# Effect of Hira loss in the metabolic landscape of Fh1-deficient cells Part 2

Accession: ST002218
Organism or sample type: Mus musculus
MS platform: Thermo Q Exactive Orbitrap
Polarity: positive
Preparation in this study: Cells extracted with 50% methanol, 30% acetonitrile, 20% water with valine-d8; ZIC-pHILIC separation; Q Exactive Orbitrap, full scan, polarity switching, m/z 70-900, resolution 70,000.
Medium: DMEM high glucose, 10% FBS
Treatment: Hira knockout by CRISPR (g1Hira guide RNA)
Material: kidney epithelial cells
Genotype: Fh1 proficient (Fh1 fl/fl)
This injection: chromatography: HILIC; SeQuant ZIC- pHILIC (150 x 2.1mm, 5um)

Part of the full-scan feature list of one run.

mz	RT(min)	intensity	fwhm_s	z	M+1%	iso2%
106.050	10.76	1.7e7	7	1	3	-
171.113	10.76	8.6e6	11	-	-	-
76.039	10.76	5.0e6	9	1	2	-
258.110	10.76	4.1e6	5	1	11	-
102.128	10.76	1.8e6	6	-	-	-
212.084	10.80	1.4e6	27	-	-	-
332.561	10.82	4.6e6	11	2	25	-
219.097	10.82	3.2e6	10	1	10	-
110.071	10.82	1.6e6	5	-	-	-
106.050	10.84	1.8e7	7	1	3	-
664.116	10.84	1.3e7	12	1	25	5
519.179	10.84	1.0e7	12	1	20	7
361.182	10.84	2.8e6	10	1	16	-
76.039	10.84	2.1e6	6	-	-	-
102.055	10.86	1.6e6	4	-	-	-
123.055	10.86	1.5e6	26	1	10	-
308.091	10.88	1.8e8	15	1	11	4
615.174	10.88	4.8e6	15	1	26	10
190.107	10.88	2.0e6	45	1	10	-
179.048	10.88	1.9e6	15	-	-	-
148.060	10.90	2.2e8	5	-	-	-
227.114	10.94	1.3e6	11	-	-	-
216.063	10.96	5.2e6	10	1	7	-
148.060	10.98	3.8e8	7	1	0	1
130.050	10.98	1.0e8	10	1	6	1
149.064	10.98	2.2e7	10	1	2	-
102.055	10.98	1.7e7	9	1	5	-
84.044	10.98	9.9e6	10	1	5	-
171.076	10.98	7.1e6	12	1	8	-
104.071	11.00	5.1e6	15	-	-	-
330.073	11.02	6.4e6	14	1	10	4
359.148	11.02	2.1e6	11	-	-	-
233.077	11.07	2.3e6	7	-	-	-
249.108	11.09	1.4e7	9	1	11	1
176.103	11.11	5.0e6	7	-	-	-
159.076	11.11	2.7e6	7	-	-	-
491.157	11.13	2.9e6	10	1	16	-
184.046	11.13	1.7e6	5	-	-	-
395.161	11.15	1.2e7	34	1	14	-
306.129	11.17	4.8e6	10	1	13	-
83.060	11.17	2.5e6	16	-	-	-
114.091	11.17	1.4e6	123	-	-	-
184.139	11.19	2.8e6	12	-	-	-
550.205	11.21	1.2e7	10	1	19	2
98.984	11.21	2.1e6	7	-	-	-
184.073	11.23	1.7e9	16	1	5	1
185.070	11.23	6.0e6	16	1	4	-
578.227	11.23	4.4e6	16	1	24	5
125.000	11.23	4.2e6	16	-	-	-
367.139	11.25	1.6e8	16	1	11	2
184.087	11.27	6.3e6	10	-	-	-
184.057	11.27	5.9e6	6	-	-	-
184.084	11.27	4.6e6	15	-	-	-
184.046	11.27	4.5e6	9	-	-	-
184.091	11.27	1.8e6	20	-	-	-
134.045	11.29	1.4e7	11	1	5	-
262.050	11.29	6.3e6	35	-	-	-
184.004	11.29	3.4e6	16	-	-	-
184.055	11.29	1.9e6	11	-	-	-
184.094	11.29	1.8e6	11	-	-	-
88.039	11.29	1.6e6	7	-	-	-
134.045	11.31	1.2e7	9	1	6	-
184.044	11.31	2.0e6	11	-	-	-
184.098	11.33	4.8e6	15	-	-	-
132.077	11.33	4.1e6	5	-	-	-
147.076	11.33	2.9e6	5	-	-	-
102.128	11.33	2.4e6	40	-	-	-
79.021	11.33	1.4e6	61	-	-	-
427.106	11.35	2.1e6	26	-	-	-
360.150	11.35	1.5e6	19	-	-	-
389.121	11.35	1.4e6	21	-	-	-
184.100	11.38	3.2e6	21	-	-	-
120.102	11.38	2.0e6	5	-	-	-
428.179	11.40	4.1e6	10	1	20	-
245.113	11.42	6.3e6	11	1	11	-
83.060	11.44	1.7e6	6	-	-	-
343.123	11.44	1.3e6	21	1	20	-
206.055	11.50	4.2e6	41	1	6	-
171.113	11.57	6.8e6	9	-	-	-
348.070	11.59	1.3e6	14	-	-	-
98.984	11.61	1.4e6	20	-	-	-
205.082	11.63	5.8e6	9	1	8	-
231.097	11.67	4.5e6	10	1	10	-
146.165	11.73	5.0e6	9	1	8	-
399.144	11.75	2.4e7	17	1	16	4
234.077	11.75	1.2e7	7	1	8	4
147.076	11.77	2.3e6	12	-	-	-
156.077	11.79	2.2e6	11	1	6	-
184.067	11.79	1.4e6	12	-	-	-
171.113	11.81	7.1e6	15	-	-	-
104.071	11.81	4.5e6	25	1	5	-
190.107	11.81	1.9e6	279	-	-	-
519.179	11.81	1.7e6	10	1	21	9
276.119	11.84	2.2e6	9	1	9	-
83.060	11.84	1.8e6	67	-	-	-
132.077	11.90	3.8e6	10	1	5	-
395.109	11.90	2.4e6	9	1	10	-
212.043	11.92	6.2e7	7	1	4	1
423.131	11.92	7.7e6	9	1	12	4
423.079	11.92	6.1e6	7	1	9	-
608.089	11.92	5.9e6	10	1	20	6
204.087	11.92	1.9e6	10	1	12	-
634.114	11.92	1.8e6	7	1	14	-
625.115	11.92	1.3e6	11	1	23	-
104.107	12.09	2.3e7	5	1	0	-
399.144	12.09	3.6e6	10	1	17	4
104.071	12.11	4.4e6	16	-	-	-
234.077	12.11	4.0e6	13	1	7	5
131.118	12.11	2.2e6	5	-	-	-
146.165	12.11	1.8e6	8	-	-	-
171.113	12.13	6.4e6	20	-	-	-
104.107	12.17	2.9e7	9	1	6	-
114.091	12.17	1.6e6	43	1	8	-
428.036	12.21	5.7e6	20	1	12	-
416.860	12.25	1.8e6	21	1	6	-
98.984	12.27	1.5e6	23	-	-	-
223.075	12.29	6.1e6	10	1	8	5
618.198	12.34	1.7e6	45	-	-	-
618.073	12.36	2.2e6	40	-	-	-
171.113	12.38	5.2e6	14	-	-	-
617.948	12.38	2.1e6	42	-	-	-
706.225	12.40	1.3e6	45	-	-	-
706.082	12.40	1.3e6	39	-	-	-
205.082	12.40	1.3e6	9	-	-	-
265.112	12.48	2.4e6	23	1	14	5
617.822	12.48	1.7e6	45	2	62	-
191.066	12.59	1.8e6	9	1	8	-
171.113	12.67	5.7e6	20	-	-	-
584.088	12.74	6.1e6	10	1	18	5
405.009	12.74	3.8e6	10	1	11	3
422.036	12.74	2.3e6	10	1	11	-
589.044	12.74	1.5e6	10	1	19	5
242.642	12.76	1.6e6	13	2	27	-
186.016	12.82	2.1e6	9	-	-	-
212.091	12.88	1.6e6	15	-	-	-
427.095	12.88	1.4e6	8	1	14	9
212.095	12.95	1.3e8	101	1	7	4
508.003	12.95	2.2e7	16	1	11	3
136.062	12.95	4.0e6	19	1	5	-
83.060	12.95	1.3e6	25	-	-	-
171.113	13.09	6.1e6	23	-	-	-
194.085	13.09	5.4e6	304	-	-	-
613.159	13.34	2.0e6	9	1	22	9
171.113	13.37	5.5e6	18	-	-	-
171.113	13.45	5.2e6	11	-	-	-
203.150	13.45	3.2e6	14	1	10	-
263.087	13.51	2.7e6	8	1	10	-
171.113	13.68	5.2e6	6	-	-	-
502.002	13.74	3.0e6	18	1	11	3
484.976	13.77	2.0e6	19	1	12	4
189.160	13.96	3.7e6	10	1	10	-
132.077	13.96	2.7e6	5	-	-	-
130.050	13.96	2.3e6	5	-	-	-
114.066	13.96	1.6e6	5	-	-	-
483.992	14.12	1.4e6	25	1	10	-
137.071	14.23	1.5e7	14	1	8	-
171.113	14.36	5.2e6	24	-	-	-
598.068	14.40	1.4e6	10	1	19	5
161.128	14.48	1.8e6	14	1	7	-
104.071	14.61	3.4e6	181	-	-	-
171.113	14.63	5.5e6	15	-	-	-
246.181	14.78	4.7e6	11	1	12	-
171.113	14.89	5.3e6	10	-	-	-
171.113	15.10	5.3e6	10	-	-	-
423.183	15.25	1.5e6	16	1	14	9
147.113	15.27	2.3e7	11	1	0	-
358.200	15.27	1.1e7	11	1	14	4
130.086	15.27	1.0e7	11	1	6	-
148.116	15.27	1.5e6	13	-	-	-
146.165	15.29	7.3e6	15	1	7	-
171.113	15.29	5.4e6	16	-	-	-
171.113	15.56	5.1e6	13	-	-	-
386.206	15.69	5.6e6	16	1	15	4
175.119	15.71	7.9e7	11	1	7	-
171.113	15.73	5.0e6	6	-	-	-
104.071	15.81	2.6e6	66	-	-	-
171.113	15.96	5.1e6	23	-	-	-
171.113	16.62	5.0e6	33	-	-	-
171.113	16.94	5.0e6	11	-	-	-
146.165	17.00	7.7e6	54	-	-	-
146.165	17.07	9.0e6	15	-	-	-
171.113	17.07	5.6e6	15	-	-	-
239.139	17.07	2.5e6	379	-	-	-
146.165	17.45	9.4e6	17	-	-	-
79.021	17.45	1.4e6	340	-	-	-
171.113	17.56	4.9e6	17	-	-	-
234.077	17.68	4.6e6	217	-	-	-
168.946	17.79	6.8e6	4	-	-	-
128.958	17.89	2.2e6	14	-	-	-
229.141	17.89	1.4e6	24	-	-	-
79.021	17.89	1.3e6	4	-	-	-
464.883	17.91	8.3e6	14	1	6	3
526.883	17.91	6.4e6	14	1	8	5
548.865	17.91	6.1e6	14	1	9	4
570.847	17.91	5.4e6	14	1	7	5
552.811	17.91	4.0e6	11	1	6	-
800.812	17.91	3.3e6	11	1	13	5
738.812	17.91	2.4e6	11	1	14	-
884.795	17.91	2.0e6	11	1	15	-
698.793	17.91	1.9e6	11	1	5	-
822.794	17.91	1.7e6	11	1	19	-
128.953	17.94	3.4e8	16	1	1	1
234.918	17.94	9.1e7	14	1	2	2
274.910	17.94	6.1e7	14	1	2	2
168.946	17.94	5.1e7	13	1	1	1
318.900	17.94	2.7e7	14	1	4	2
340.882	17.94	2.6e7	14	1	4	2
296.918	17.94	1.5e7	14	1	4	2
402.882	17.94	1.4e7	14	1	4	2
380.875	17.94	1.3e7	14	1	5	3
424.864	17.94	9.2e6	14	1	5	3
380.900	17.94	8.9e6	14	1	6	3
446.846	17.94	8.8e6	11	1	5	2
486.865	17.94	7.8e6	14	1	7	4
208.939	17.94	7.1e6	14	1	1	-
632.847	17.94	5.2e6	13	1	9	7
508.847	17.94	4.3e6	11	1	8	-
716.830	17.94	4.1e6	11	1	11	9
654.829	17.94	3.9e6	11	1	11	5
592.829	17.94	3.4e6	11	1	9	-
212.936	17.94	3.4e6	15	-	-	-
358.893	17.94	2.8e6	13	-	-	-
676.811	17.94	2.6e6	11	-	-	-
610.865	17.94	2.4e6	14	1	10	-
694.848	17.94	2.3e6	14	1	10	-
636.793	17.94	1.8e6	11	1	5	-
358.918	17.94	1.6e6	14	-	-	-
778.830	17.94	1.5e6	11	1	16	-
420.867	17.94	1.4e6	13	-	-	-
592.803	17.94	1.3e6	11	-	-	-
252.928	17.96	8.1e6	15	1	3	2
486.839	17.96	4.4e6	11	1	6	-
314.903	17.96	2.8e6	14	1	4	-
530.829	17.96	2.8e6	11	1	7	-
212.033	17.96	1.9e6	18	-	-	-
614.811	17.98	2.4e6	11	1	8	3
128.948	18.00	2.2e6	16	-	-	-
128.949	18.04	1.5e6	8	-	-	-
79.021	18.06	1.5e6	39	-	-	-
356.856	18.10	1.4e6	6	-	-	-
250.892	18.13	6.6e6	8	1	2	6
184.920	18.13	5.0e6	9	-	-	-
290.884	18.13	3.4e6	6	-	-	-
334.874	18.13	1.7e6	8	-	-	-
144.927	18.15	3.3e7	9	1	1	8
266.865	18.17	3.7e6	8	1	2	14
306.858	18.17	1.4e6	8	-	-	-
200.894	18.19	3.4e6	9	-	-	-
78.956	18.19	2.8e6	13	-	-	-
160.901	18.21	2.7e7	10	1	1	14
282.839	18.21	2.9e6	9	1	2	22
171.113	18.23	2.6e6	5	-	-	-
216.868	18.23	2.6e6	9	-	-	-
298.813	18.23	1.9e6	10	-	-	-
176.875	18.25	1.5e7	9	1	1	21
94.930	18.25	5.8e6	11	-	-	-
250.051	18.36	7.0e6	30	-	-	-
128.953	18.40	1.2e7	5	-	-	-
146.165	18.40	1.1e7	155	1	8	-
250.892	18.40	1.7e6	5	-	-	-
184.920	18.40	1.3e6	5	-	-	-
128.953	18.48	4.1e6	13	-	-	-
144.927	18.48	3.6e6	19	-	-	-
171.113	18.55	4.2e6	19	-	-	-
171.113	18.61	4.7e6	10	-	-	-
79.021	18.61	1.3e6	13	-	-	-
128.953	18.70	2.4e6	14	-	-	-
128.953	18.91	1.4e7	4	-	-	-
234.918	18.91	3.1e6	5	-	-	-
274.910	18.91	2.0e6	5	-	-	-
168.946	18.91	1.8e6	5	-	-	-
171.113	19.04	4.7e6	20	-	-	-
79.021	19.04	1.5e6	27	-	-	-
128.953	19.12	8.9e6	5	-	-	-
171.113	19.12	5.1e6	10	-	-	-
168.946	19.12	1.4e6	5	-	-	-
171.113	19.40	5.0e6	27	-	-	-
79.021	19.61	1.7e6	5	-	-	-
304.248	19.78	4.2e6	242	-	-	-
171.113	20.04	5.2e6	23	-	-	-
171.113	20.21	4.8e6	6	-	-	-
79.021	20.29	1.6e6	33	-	-	-
287.221	20.48	1.8e6	448	-	-	-
79.021	20.70	1.6e6	112	-	-	-
171.113	20.87	5.1e6	34	-	-	-
163.133	20.87	1.3e6	242	-	-	-
146.165	20.99	5.8e6	51	-	-	-
114.091	21.14	1.3e6	42	-	-	-
403.232	21.16	9.5e6	11	1	21	4
276.196	21.16	3.4e6	19	1	19	-
425.214	21.16	1.5e6	13	1	23	-
288.253	21.23	2.3e6	13	1	17	-
171.113	21.33	4.9e6	11	-	-	-
171.113	21.44	4.9e6	10	-	-	-
171.113	21.65	4.9e6	29	-	-	-
146.165	21.65	4.3e6	119	-	-	-
104.071	21.65	2.3e6	64	-	-	-
114.091	21.95	1.3e6	18	-	-	-
171.113	22.08	4.6e6	5	-	-	-
171.113	22.46	5.7e6	31	-	-	-
171.113	22.78	4.7e6	31	-	-	-
114.091	22.78	1.3e6	80	-	-	-
171.113	23.22	4.6e6	6	-	-	-
171.113	23.31	4.7e6	10	-	-	-
146.165	23.63	2.9e6	24	-	-	-
146.165	24.01	2.7e6	17	-	-	-
171.113	24.03	5.0e6	23	-	-	-
146.165	24.35	2.3e6	11	-	-	-
171.113	24.37	5.1e6	19	-	-	-
171.113	24.45	5.1e6	5	-	-	-
146.165	24.60	2.2e6	13	-	-	-
146.165	24.77	2.2e6	13	-	-	-
171.113	24.81	5.1e6	24	-	-	-
